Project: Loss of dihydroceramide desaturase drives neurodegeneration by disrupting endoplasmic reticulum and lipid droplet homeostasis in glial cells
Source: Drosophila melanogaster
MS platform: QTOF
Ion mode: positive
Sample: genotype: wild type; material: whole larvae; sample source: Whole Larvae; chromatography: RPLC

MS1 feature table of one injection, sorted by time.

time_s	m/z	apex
896	447.347	2.5e3
896	280.264	1.4e3
896	520.435	1.4e3
897	774.427	2.0e3
897	131.162	1.9e3
897	97.075	1.7e3
897	153.139	2.3e3
897	274.274	2.0e3
897	135.084	1.6e3
897	138.091	1.5e3
898	765.529	4.8e3
898	914.510	4.2e3
898	694.525	2.3e3
898	966.524	2.0e3
898	100.076	1.7e3
898	425.363	1.7e3
898	136.112	1.4e3
898	863.512	5.5e3
898	1440.002	3.8e3
898	1144.305	2.6e3
898	1462.992	1.5e3
899	886.658	2.0e3
899	877.506	1.8e3
899	976.479	1.8e3
899	1498.048	1.6e3
899	1109.268	1.6e3
899	1120.266	1.5e3
899	1418.021	6.8e3
899	954.499	4.4e3
899	769.554	3.9e3
899	1487.543	2.7e3
899	1143.301	2.5e3
899	1475.077	1.8e3
899	1508.063	1.6e3
899	876.504	1.6e3
900	1206.787	1.4e3
900	1179.306	2.1e3
900	776.534	1.7e3
900	1180.807	1.6e3
901	1474.079	1.8e3
901	1521.574	1.7e3
901	1186.292	1.4e3
901	1534.583	8.2e3
901	1157.814	7.3e3
901	1488.080	4.4e3
901	1145.315	4.3e3
901	672.540	2.7e3
901	1574.067	1.8e3
901	1522.076	1.5e3
901	1153.298	1.4e3
902	1523.084	7.5e3
902	1585.060	1.6e3
902	125.000	1.5e3
902	1613.059	1.5e3
902	1187.796	1.4e3
902	1144.806	1.3e3
902	184.073	6.8e3
902	675.507	3.1e3
902	98.984	1.7e3
902	1591.074	1.6e3
903	1180.307	2.7e3
903	483.405	2.5e3
903	1510.577	2.5e3
903	1190.300	1.5e3
903	85.910	1.4e3
903	1486.083	9.5e3
903	775.528	2.8e3
903	840.505	1.9e3
904	755.039	1.7e3
904	1489.080	1.6e3
904	782.548	2.2e3
904	824.528	2.2e3
905	397.755	1.5e3
905	764.562	1.4e3
906	782.494	9.3e3
906	885.654	3.5e3
906	1500.041	2.0e3
906	1489.550	1.4e3
906	521.365	2.1e3
906	1122.276	1.9e3
906	1477.037	1.7e3
906	864.514	1.7e3
906	800.590	1.5e3
907	285.240	2.1e3
907	1489.015	1.7e3
907	1466.518	1.6e3
907	1447.999	1.4e3
908	743.483	7.5e3
908	1466.017	6.5e3
908	721.502	7.5e3
908	822.622	1.9e3
908	1419.939	1.6e3
908	800.443	1.6e3
908	1408.982	1.6e3
909	726.447	7.9e3
909	775.595	5.8e3
909	788.593	1.5e3
909	1397.956	6.0e3
909	209.190	1.9e3
910	1420.943	1.8e3
910	732.455	8.2e3
910	509.420	8.0e3
910	886.436	2.5e3
911	1039.814	5.3e3
911	538.447	2.8e3
911	761.573	2.3e3
911	582.510	1.9e3
911	599.389	1.5e3
911	727.506	1.5e3
911	575.410	1.4e3
911	596.524	2.2e3
912	610.541	8.4e3
912	326.378	1.4e3
912	773.519	1.6e3
912	1549.029	1.6e3
913	610.573	7.2e3
913	774.527	1.6e3
913	900.505	1.3e3
913	962.668	2.8e3
913	114.091	1.7e3
914	776.595	4.6e3
914	905.511	4.3e3
914	493.387	9.5e3
914	899.502	2.8e3
914	339.346	2.5e3
914	864.550	1.5e3
915	488.431	4.6e3
915	453.394	2.8e3
915	509.360	2.1e3
915	520.434	1.4e3
915	640.587	2.4e3
916	770.568	2.6e3
916	966.527	1.5e3
916	521.380	3.3e3
917	836.495	1.6e3
917	863.515	3.4e3
917	992.539	1.7e3
918	791.544	4.9e3
918	1492.032	1.9e3
918	1470.051	2.9e3
918	912.674	1.5e3
919	889.528	5.4e3
919	940.526	4.4e3
919	1538.112	2.8e3
919	791.481	1.8e3
919	862.513	4.6e3
919	793.560	2.8e3
919	1182.325	1.7e3
919	850.543	1.7e3
920	1564.130	8.5e3
920	1195.332	3.5e3
920	1586.111	2.5e3
920	1002.495	2.0e3
920	924.503	1.7e3
920	903.522	1.5e3
920	662.475	9.3e3
920	902.517	1.5e3
921	980.514	3.7e3
921	794.061	2.6e3
921	911.671	2.5e3
922	209.190	4.1e3
922	830.491	3.0e3
922	599.389	5.0e3
922	191.180	2.4e3
922	301.238	1.9e3
922	81.070	1.4e3
923	425.363	3.5e3
923	596.525	3.4e3
923	582.509	3.3e3
923	690.539	2.2e3
923	636.592	4.0e3
923	543.402	2.6e3
923	831.496	1.5e3
923	593.372	1.4e3
924	538.447	3.6e3
924	570.455	3.3e3
924	355.284	1.7e3
925	769.499	9.4e3
925	676.491	4.5e3
925	747.518	9.9e3
925	848.637	1.8e3
926	391.284	2.0e3
926	577.510	2.2e3
926	728.522	2.2e3
926	327.253	1.4e3
927	1496.066	5.2e3
927	149.023	2.4e3
927	1458.052	1.7e3
927	788.594	1.5e3
928	1449.987	9.1e3
928	801.611	6.9e3
928	1471.969	3.7e3
928	1518.048	2.7e3
928	1461.480	1.6e3
928	101.115	1.5e3
928	774.444	1.9e3
928	1450.488	1.5e3
929	397.347	4.9e3
929	912.451	2.9e3
929	794.576	2.6e3
